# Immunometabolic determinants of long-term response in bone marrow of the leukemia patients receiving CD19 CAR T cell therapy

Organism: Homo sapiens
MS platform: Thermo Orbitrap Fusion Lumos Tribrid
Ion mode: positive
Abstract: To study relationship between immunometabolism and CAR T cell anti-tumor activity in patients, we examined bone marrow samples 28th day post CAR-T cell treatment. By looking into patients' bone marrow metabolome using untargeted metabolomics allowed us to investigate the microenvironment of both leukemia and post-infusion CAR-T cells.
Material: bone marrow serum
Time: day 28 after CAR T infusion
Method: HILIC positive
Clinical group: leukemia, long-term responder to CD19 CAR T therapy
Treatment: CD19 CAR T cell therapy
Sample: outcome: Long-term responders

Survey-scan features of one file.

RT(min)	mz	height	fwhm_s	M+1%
0.82	208.027	3.3e5	3	-
0.82	242.014	2.5e5	3	-
0.82	300.202	2.1e5	36	-
0.83	74.096	1.7e6	15	-
0.83	102.128	8.9e5	17	-
0.83	195.138	8.8e5	2	-
0.83	309.148	8.3e5	2	-
0.83	111.044	6.4e5	2	-
0.83	212.164	5.6e5	4	-
0.83	153.091	2.7e5	4	-
0.83	406.061	1.9e5	3	-
0.83	461.207	1.7e5	55	-
0.84	419.235	1.2e6	2	-
0.85	206.048	6.2e5	2	-
0.86	273.079	1.8e6	2	-
0.86	369.351	9.4e5	2	-
0.86	193.122	2.0e5	3	-
0.87	195.123	1.3e6	59	13
0.87	684.202	4.5e5	2	-
0.87	156.138	2.7e5	55	-
0.87	251.185	2.6e5	56	-
0.87	95.060	2.3e5	53	-
0.88	610.184	1.3e6	2	48
0.88	680.480	1.1e6	3	59
0.88	536.165	9.2e5	3	-
0.88	636.556	4.5e5	2	-
0.88	575.503	2.8e5	4	-
0.88	383.101	1.3e6	3	35
0.88	654.332	8.9e5	2	-
0.88	359.029	7.6e5	2	-
0.88	382.044	6.5e5	2	-
0.88	634.541	6.4e5	3	-
0.88	250.038	6.1e5	3	-
0.88	503.107	5.5e5	2	-
0.88	341.018	5.5e5	2	-
0.88	506.339	5.2e5	2	-
0.88	128.107	5.2e5	58	-
0.88	617.513	5.1e5	3	46
0.88	650.535	5.0e5	2	-
0.88	285.010	4.9e5	2	-
0.88	601.519	4.4e5	3	-
0.88	648.519	3.8e5	3	-
0.88	283.030	3.8e5	3	-
0.88	335.258	3.7e5	6	-
0.88	237.079	3.7e5	3	-
0.88	114.073	3.5e5	2	-
0.88	311.258	3.4e5	3	-
0.88	599.504	3.3e5	2	-
0.88	415.036	3.1e5	2	-
0.88	177.091	3.1e5	53	-
0.88	613.482	2.9e5	4	-
0.88	335.279	2.4e5	53	-
0.88	446.181	2.0e5	56	-
0.88	468.389	1.8e5	46	-
0.88	427.128	1.8e5	2	-
0.88	577.127	1.5e5	2	-
0.89	322.078	1.6e6	3	21
0.89	637.305	1.3e6	3	-
0.89	537.149	1.0e6	2	-
0.89	224.063	9.8e5	3	-
0.89	332.872	9.3e5	2	55
0.89	373.080	9.3e5	3	-
0.89	519.139	8.7e5	3	55
0.89	473.318	8.4e5	2	-
0.89	498.804	8.2e5	2	-
0.89	225.061	8.0e5	3	-
0.89	249.059	7.0e5	3	-
0.89	250.056	7.0e5	3	-
0.89	139.123	6.5e5	57	-
0.89	239.149	5.5e5	59	-
0.89	327.093	5.1e5	2	-
0.89	225.043	5.0e5	3	-
0.89	457.120	4.6e5	3	-
0.89	615.498	4.4e5	4	-
0.89	320.701	3.7e5	2	-
0.89	565.403	3.3e5	3	-
0.89	309.083	2.9e5	2	-
0.89	391.285	2.7e5	3	-
0.89	266.999	2.7e5	2	-
0.89	427.599	2.6e5	3	-
0.89	561.149	2.5e5	2	-
0.89	202.180	2.0e5	32	-
0.89	213.113	1.9e5	33	-
0.89	214.253	1.6e5	3	-
0.89	109.076	1.5e5	48	-
0.90	447.383	1.2e6	3	36
0.90	392.049	1.1e6	2	-
0.90	416.365	7.9e5	3	-
0.90	185.052	6.2e5	2	-
0.90	139.063	6.2e5	2	-
0.90	138.055	5.8e5	2	-
0.90	149.045	5.1e5	3	-
0.90	352.056	4.2e5	2	-
0.90	167.055	2.7e5	2	-
0.90	207.138	1.6e5	5	-
0.91	163.075	1.5e6	3	-
0.91	149.023	1.3e6	4	-
0.91	445.368	1.1e6	4	-
0.91	566.411	1.0e6	2	-
0.91	357.215	9.4e5	2	-
0.91	279.159	6.9e5	2	-
0.91	389.268	6.8e5	2	-
0.91	567.416	6.6e5	2	-
0.91	220.133	5.5e5	59	-
0.91	633.508	5.4e5	3	39
0.91	670.561	4.7e5	3	-
0.91	203.062	4.3e5	56	-
0.91	635.522	3.0e5	2	-
0.91	395.206	2.8e5	56	-
0.91	436.269	2.7e5	3	-
0.91	191.070	2.5e5	56	-
0.91	247.088	2.3e5	45	-
0.92	308.116	1.4e6	2	-
0.92	668.545	1.3e6	2	32
0.92	236.201	1.0e6	2	-
0.92	666.530	8.7e5	2	-
0.92	284.295	8.5e5	3	-
0.92	407.279	8.3e5	2	-
0.92	445.177	8.2e5	60	-
0.92	165.091	7.8e5	3	-
0.92	296.295	7.2e5	2	-
0.92	631.493	5.7e5	3	-
0.92	351.253	5.4e5	3	-
0.92	438.285	4.5e5	2	-
0.92	330.264	3.2e5	4	-
0.92	403.248	3.0e5	2	-
0.92	193.122	2.6e5	2	-
0.92	310.201	1.8e5	5	-
0.93	127.112	8.5e5	3	-
0.93	428.364	4.1e5	2	-
0.93	421.259	3.0e5	4	-
0.93	146.980	2.6e5	37	-
0.93	259.169	2.2e5	3	-
0.94	329.150	1.3e6	2	-
0.94	191.143	1.2e6	3	-
0.94	173.133	1.2e6	3	-
0.94	364.142	1.1e6	2	-
0.94	305.269	4.9e5	3	-
0.94	312.115	4.4e5	57	-
0.94	211.169	4.1e5	3	-
0.94	227.164	3.3e5	3	-
0.94	303.232	3.0e5	4	-
0.94	344.227	2.2e5	6	-
0.95	350.326	1.9e6	2	-
0.95	398.241	1.7e6	3	-
0.95	405.264	1.6e6	3	24
0.95	600.468	1.6e6	2	-
0.95	435.383	1.5e6	4	-
0.95	163.039	1.5e6	2	-
0.95	333.300	1.4e6	2	-
0.95	498.400	1.3e6	2	-
0.95	423.274	1.3e6	2	-
0.95	208.170	1.3e6	3	-
0.95	518.493	1.2e6	2	-
0.95	198.185	1.1e6	3	-
0.95	468.353	7.6e5	2	-
0.95	319.284	6.1e5	4	-
0.95	277.143	5.9e5	3	-
0.95	295.137	3.2e5	6	-
0.95	310.311	2.9e5	3	-
0.95	179.107	2.8e5	4	-
0.95	198.149	2.7e5	17	-
0.96	381.298	1.8e6	3	-
0.96	396.295	1.3e6	2	-
0.96	702.536	1.2e6	2	-
0.96	394.353	1.2e6	3	-
0.96	417.373	1.2e6	2	-
0.96	454.338	9.4e5	3	-
0.96	354.337	9.2e5	2	-
0.96	512.379	7.9e5	3	-
0.96	491.374	7.9e5	4	-
0.96	462.353	6.8e5	2	-
0.96	291.253	5.7e5	3	-
0.96	87.044	4.6e5	3	-
0.96	336.311	4.3e5	2	-
0.96	274.274	2.1e5	56	-
0.96	379.174	2.0e5	53	-
0.97	83.060	1.6e6	4	-
0.97	368.301	1.5e6	2	-
0.97	513.387	1.3e6	2	-
0.97	746.562	1.3e6	2	-
0.97	285.279	1.3e6	2	-
0.97	352.321	1.1e6	5	27
0.97	437.362	6.4e5	3	-
0.97	328.166	4.4e5	2	-
0.97	419.243	4.4e5	2	-
0.97	380.337	4.1e5	3	-
0.98	484.366	1.7e6	3	67
0.98	455.345	1.5e6	3	-
0.98	123.117	1.4e6	6	-
0.98	440.323	1.3e6	3	-
0.98	535.472	1.1e6	2	-
0.98	437.399	9.4e5	3	-
0.98	352.306	5.9e5	2	-
0.98	411.383	5.9e5	3	-
0.98	335.279	4.9e5	2	-
0.98	393.373	4.6e5	2	-
0.98	229.144	4.4e5	4	-
0.99	440.410	1.7e6	2	-
0.99	439.379	1.2e6	4	-
0.99	336.326	1.2e6	4	-
0.99	564.422	9.9e5	2	-
0.99	498.364	9.9e5	2	-
0.99	409.368	9.4e5	3	-
0.99	134.060	7.8e5	4	-
0.99	407.352	6.6e5	3	-
0.99	395.353	5.2e5	2	-
0.99	99.055	4.0e5	43	-
1.00	255.232	1.8e6	2	-
1.00	441.394	1.4e6	2	-
1.00	74.096	1.3e6	7	-
1.00	377.166	1.3e6	60	-
1.00	462.337	1.2e6	2	-
1.00	542.390	9.8e5	3	-
1.00	126.136	9.0e5	41	-
1.00	520.379	8.9e5	2	-
1.00	343.129	5.5e5	3	-
1.00	156.113	4.9e5	59	-
1.01	137.071	1.9e6	2	-
1.01	484.349	1.8e6	3	-
1.01	351.253	1.6e6	3	-
1.01	241.097	1.5e6	2	-
1.01	513.370	1.3e6	2	-
1.01	97.065	1.2e6	3	-
1.01	89.060	1.2e6	5	-
1.01	301.118	1.2e6	2	-
1.01	255.113	1.1e6	3	-
1.01	541.462	1.0e6	3	-
1.01	659.482	9.7e5	2	-
1.01	596.524	9.4e5	4	-
1.01	123.080	8.5e5	3	-
1.01	551.467	1.7e6	3	-
1.01	455.329	1.2e6	2	-
1.01	461.362	7.6e5	4	-
1.02	80.049	1.5e6	3	-
1.02	389.342	1.5e6	2	-
1.02	235.242	1.4e6	3	-
1.02	549.451	1.3e6	3	-
1.02	106.065	9.4e5	3	-
1.02	293.248	8.0e5	3	-
1.02	83.086	7.1e5	4	-
1.03	421.331	1.9e6	3	-
1.03	193.159	1.6e6	3	-
1.03	93.070	1.1e6	3	-
1.06	726.514	1.6e6	4	-
1.09	104.524	1.9e6	8	-
1.11	585.270	1.6e6	4	-
1.14	426.358	1.4e6	6	-
1.14	424.342	7.7e5	5	-
1.16	384.083	1.9e6	4	-
1.16	238.190	1.4e6	3	-
1.16	733.557	1.3e6	8	-
1.16	400.342	1.2e6	5	-
1.16	240.181	8.8e5	3	-
1.16	768.588	1.1e6	5	-
1.16	772.584	1.1e6	3	-
1.16	84.285	1.1e6	7	-
1.17	788.610	1.5e6	5	-
1.17	386.275	1.3e6	2	-
1.18	564.359	1.4e6	9	-
1.18	744.553	9.6e5	4	-
1.18	84.287	7.5e5	8	-
1.19	781.556	1.3e6	7	-
1.20	731.541	9.0e5	3	-
1.21	546.355	1.2e6	3	-
1.21	568.339	1.1e6	5	-
1.22	544.386	5.0e5	5	-
1.23	250.126	1.3e6	2	-
1.24	316.212	1.9e6	5	-
1.24	202.180	3.4e5	3	-
1.25	126.136	8.0e5	36	-
1.25	384.772	6.6e5	3	-
1.26	124.087	1.9e6	8	-
1.26	148.097	4.3e5	13	-
1.26	99.055	4.1e5	8	-
1.26	595.422	4.1e5	4	-
1.27	400.290	6.0e5	5	-
1.27	352.307	2.9e5	10	-
1.28	199.169	1.9e6	4	-
1.28	181.159	1.2e6	5	-
1.28	163.148	8.7e5	9	-
1.28	663.453	3.3e5	3	-
1.28	485.357	2.2e5	5	-
1.29	178.290	1.9e6	4	-
1.29	279.142	4.6e5	102	-
1.29	172.133	3.4e5	14	-
1.29	573.407	3.0e5	5	-
1.30	295.108	1.3e6	2	-
1.30	444.317	6.5e5	5	-
1.30	255.113	5.7e5	2	-
1.30	241.097	5.6e5	2	-
1.30	446.181	3.5e5	5	-
1.31	95.085	1.7e6	2	-
1.31	171.138	7.2e5	3	-
1.31	153.127	6.7e5	4	-
1.31	533.456	5.1e5	9	-
1.31	301.118	4.4e5	3	-
1.31	311.207	4.3e5	5	-
1.31	280.154	4.0e5	17	-
1.32	313.274	1.0e6	4	-
1.32	179.143	9.1e5	7	-
1.32	372.259	7.6e5	3	-
1.32	342.248	7.4e5	4	-
1.32	592.494	7.3e5	3	-
1.32	325.222	6.3e5	4	-
1.32	328.233	6.0e5	4	-
1.32	235.242	4.8e5	4	-
1.32	427.167	4.7e5	12	-
1.32	79.042	4.0e5	9	-
1.32	139.112	3.5e5	7	-
1.32	457.325	2.7e5	4	-
1.33	558.472	1.3e6	3	-
1.33	573.451	1.0e6	6	-
1.33	563.429	6.0e5	7	-
1.33	209.154	5.7e5	17	-
1.33	165.127	5.6e5	4	-
1.33	175.148	5.2e5	8	-
1.33	193.159	5.0e5	8	-
1.33	264.176	4.6e5	4	-
1.33	125.096	4.3e5	5	-
1.33	538.447	4.0e5	5	-
1.33	378.170	3.9e5	18	-
1.33	243.183	3.9e5	9	-
1.33	589.445	3.5e5	4	-
1.33	149.132	3.4e5	10	-
1.33	211.169	3.4e5	7	-
1.33	617.475	2.9e5	3	-
1.34	114.091	1.7e6	22	-
1.34	547.436	1.1e6	5	-
1.34	107.085	7.0e5	7	-
1.34	135.117	6.7e5	9	-
1.34	293.211	6.5e5	9	-
1.34	433.331	5.9e5	4	-
1.34	510.416	4.8e5	4	-
1.34	147.117	4.7e5	5	-
1.34	529.426	4.6e5	5	-
1.34	93.070	3.7e5	10	-
1.34	97.101	3.3e5	4	-
1.34	608.489	2.8e5	5	-
1.35	597.508	1.9e6	6	39
1.35	561.487	1.7e6	6	31
1.35	81.070	1.5e6	7	-
1.35	109.101	1.5e6	7	-
1.35	431.352	1.4e6	4	32
1.35	557.457	1.4e6	7	-
1.35	315.253	1.2e6	5	-
1.35	475.378	1.1e6	7	34
1.35	451.378	1.0e6	2	-
1.35	389.342	9.8e5	8	37
1.35	591.462	9.2e5	6	37
1.35	484.400	7.9e5	4	51
1.35	445.177	7.9e5	106	-
1.35	121.101	7.2e5	3	-
1.35	161.132	7.2e5	10	-
1.35	401.341	7.1e5	6	-
1.35	119.085	6.7e5	7	-
1.35	400.254	6.5e5	123	-
1.35	536.431	6.0e5	3	-
1.35	531.441	6.0e5	7	-
1.35	123.117	6.0e5	8	-
1.35	346.222	5.8e5	9	-
1.35	265.217	5.6e5	4	-
1.35	463.378	5.5e5	3	-
1.35	619.491	5.5e5	3	-
1.35	106.065	5.2e5	6	-
1.35	363.326	4.2e5	6	-
1.35	167.107	4.1e5	8	-
1.35	217.195	3.4e5	3	-
1.35	89.060	3.3e5	8	-
1.35	317.248	3.2e5	5	-
1.35	259.206	3.0e5	3	-
1.35	240.153	2.6e5	4	-
1.35	249.221	2.6e5	4	-
1.36	223.169	1.7e6	9	17
1.36	491.373	1.4e6	6	36
1.36	419.352	1.2e6	4	-
1.36	610.504	1.2e6	4	40
1.36	421.332	1.0e6	4	30
1.36	189.164	1.0e6	4	-
1.36	238.144	1.0e6	78	-
1.36	261.221	9.6e5	6	-
1.36	105.070	9.5e5	8	-
1.36	291.232	7.7e5	3	-
1.36	551.467	6.9e5	9	-
1.36	403.321	6.5e5	3	-
1.36	377.341	6.0e5	5	-
1.36	483.385	5.4e5	5	-
1.36	421.368	5.3e5	4	-
1.36	455.373	5.1e5	3	-
1.36	488.343	5.0e5	4	-
1.36	494.392	4.9e5	7	-
1.36	417.336	4.9e5	4	-
1.36	197.154	4.2e5	9	-
1.36	266.121	4.1e5	6	-
1.36	253.165	4.0e5	6	-
1.36	195.138	3.8e5	12	-
1.36	586.504	3.6e5	2	-
1.36	307.263	3.5e5	6	-
1.36	555.443	3.2e5	5	-
1.36	237.180	3.1e5	5	-
